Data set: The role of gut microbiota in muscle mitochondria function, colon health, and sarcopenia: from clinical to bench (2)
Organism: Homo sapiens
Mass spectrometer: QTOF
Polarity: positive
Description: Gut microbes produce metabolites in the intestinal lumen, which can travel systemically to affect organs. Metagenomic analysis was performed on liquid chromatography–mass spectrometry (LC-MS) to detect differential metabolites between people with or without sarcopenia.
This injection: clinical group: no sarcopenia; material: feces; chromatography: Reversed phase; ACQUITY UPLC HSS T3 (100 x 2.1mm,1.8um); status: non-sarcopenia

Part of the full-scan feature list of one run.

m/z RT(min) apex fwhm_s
452.393 11.79 2.5e2 2
468.388 11.79 2.6e2 4
158.964 11.84 3.7e2 46
496.419 11.85 2.8e2 8
540.446 11.85 2.4e2 4
399.307 11.88 2.7e2 2
438.377 11.89 3.2e2 10
429.335 11.93 7.7e2 10
588.293 11.96 3.6e2 8
470.332 11.97 3.0e2 11
130.159 12.03 4.9e2 29
614.482 12.03 3.2e2 3
570.915 12.03 7.1e2 4
158.964 12.03 3.8e2 8
101.071 12.04 4.8e2 2
487.360 12.06 4.1e2 15
381.298 12.07 6.3e2 2
229.140 12.07 3.4e2 13
244.955 12.08 8.1e2 2
278.955 12.13 8.3e2 2
436.943 12.13 5.5e2 2
165.050 12.13 4.8e2 3
354.942 12.14 9.0e2 9
578.958 12.14 7.1e2 9
125.026 12.14 5.4e2 3
381.297 12.14 4.9e2 12
141.040 12.14 4.9e2 2
342.960 12.14 3.4e2 7
556.964 12.15 9.3e2 3
457.283 12.15 7.3e2 5
102.969 12.15 6.7e2 13
512.930 12.15 3.9e2 4
418.946 12.16 8.7e2 3
812.932 12.16 3.8e2 2
345.053 12.16 3.3e2 5
315.964 12.17 7.4e2 5
175.028 12.17 6.1e2 13
576.934 12.17 4.2e2 2
200.023 12.17 3.7e2 5
493.948 12.17 3.5e2 2
888.916 12.17 3.5e2 2
199.001 12.18 9.0e2 6
590.914 12.18 7.3e2 3
434.922 12.18 6.7e2 4
317.959 12.18 3.7e2 3
592.911 12.18 3.6e2 2
200.997 12.18 2.6e2 4
187.065 12.18 6.6e2 11
181.029 12.18 3.4e2 2
292.909 12.18 2.9e2 2
100.957 12.19 4.8e2 5
294.905 12.19 2.7e2 3
374.938 12.20 6.9e2 9
356.940 12.21 8.1e2 8
514.928 12.21 4.2e2 5
456.941 12.21 3.6e2 8
339.971 12.22 6.2e2 10
344.984 12.25 5.8e2 10
502.972 12.28 3.5e2 7
141.006 12.29 2.5e2 4
186.117 12.33 3.0e2 4
155.975 12.36 5.3e2 4
80.948 12.39 5.4e2 5
87.044 12.40 7.2e2 15
115.958 12.40 4.9e2 2
205.143 12.40 4.1e2 13
74.932 12.41 6.9e2 4
89.060 12.43 4.7e2 19
159.991 12.43 4.1e2 4
107.070 12.43 5.3e2 21
104.993 12.49 6.6e2 14
262.982 12.49 3.4e2 3
338.968 12.51 4.2e2 3
130.160 12.55 2.4e2 2
82.998 12.57 3.3e2 9
74.932 12.57 3.1e2 8
159.991 12.57 4.5e2 15
175.028 12.57 3.1e2 10
107.967 12.59 4.8e2 16
102.969 12.60 3.2e2 5
193.974 12.60 2.5e2 4
71.953 12.62 3.5e2 4
130.160 12.63 3.2e2 6
194.963 12.77 4.8e2 21
218.974 12.78 5.3e2 18
100.076 12.79 3.3e2 23
74.060 12.79 2.7e2 4
94.041 12.82 4.5e2 74
142.938 12.83 5.6e2 20
74.932 12.86 2.6e2 3
87.939 12.92 5.6e2 30
81.938 12.93 3.0e2 5
116.438 12.97 5.3e2 26
144.982 12.99 7.6e2 43
78.023 13.00 3.4e2 3
56.966 13.00 2.8e2 5
81.938 13.02 3.5e2 3
90.936 13.03 3.2e2 8
108.962 13.05 2.9e2 4
90.903 13.05 2.8e2 8
218.924 13.06 3.8e2 50
74.932 13.06 3.4e2 21
61.527 13.07 2.9e2 6
81.938 13.12 3.4e2 3
194.963 13.12 2.9e2 6
130.966 13.14 3.6e2 7
90.936 13.15 2.6e2 3
234.890 13.18 3.8e2 30
126.022 13.19 3.5e2 6
146.978 13.20 4.4e2 29
81.938 13.21 3.1e2 4
126.999 13.21 3.0e2 4
85.943 13.21 2.8e2 4
99.925 13.22 4.4e2 36
104.959 13.23 2.6e2 6
71.930 13.26 2.8e2 5
100.957 13.26 3.9e2 24
116.438 13.27 3.7e2 5
193.973 13.28 2.6e2 3
233.004 13.30 2.7e2 7
205.987 13.32 3.7e2 8
85.944 13.35 2.8e2 4
158.019 13.36 3.0e2 4
108.962 13.45 4.2e2 44
146.975 13.45 3.4e2 7
101.008 13.47 2.9e2 5
100.076 13.54 3.1e2 20
184.045 13.55 3.4e2 4
158.019 13.56 2.9e2 11
71.930 13.58 2.9e2 7
101.009 13.59 2.7e2 4
130.966 13.61 4.5e2 35
146.975 13.61 4.6e2 29
145.966 13.63 3.0e2 5
233.004 13.65 3.2e2 22
116.927 13.65 3.1e2 8
101.008 13.67 3.7e2 14
99.925 13.68 3.6e2 7
159.033 13.69 3.1e2 13
100.973 13.69 3.0e2 2
61.527 13.70 4.4e2 44
85.944 13.70 2.6e2 9
71.930 13.74 2.7e2 6
118.910 13.78 2.9e2 6
99.925 13.80 3.5e2 3
193.973 13.85 2.7e2 4
233.003 13.88 3.0e2 6
148.977 13.92 3.3e2 5
184.045 13.94 3.4e2 12
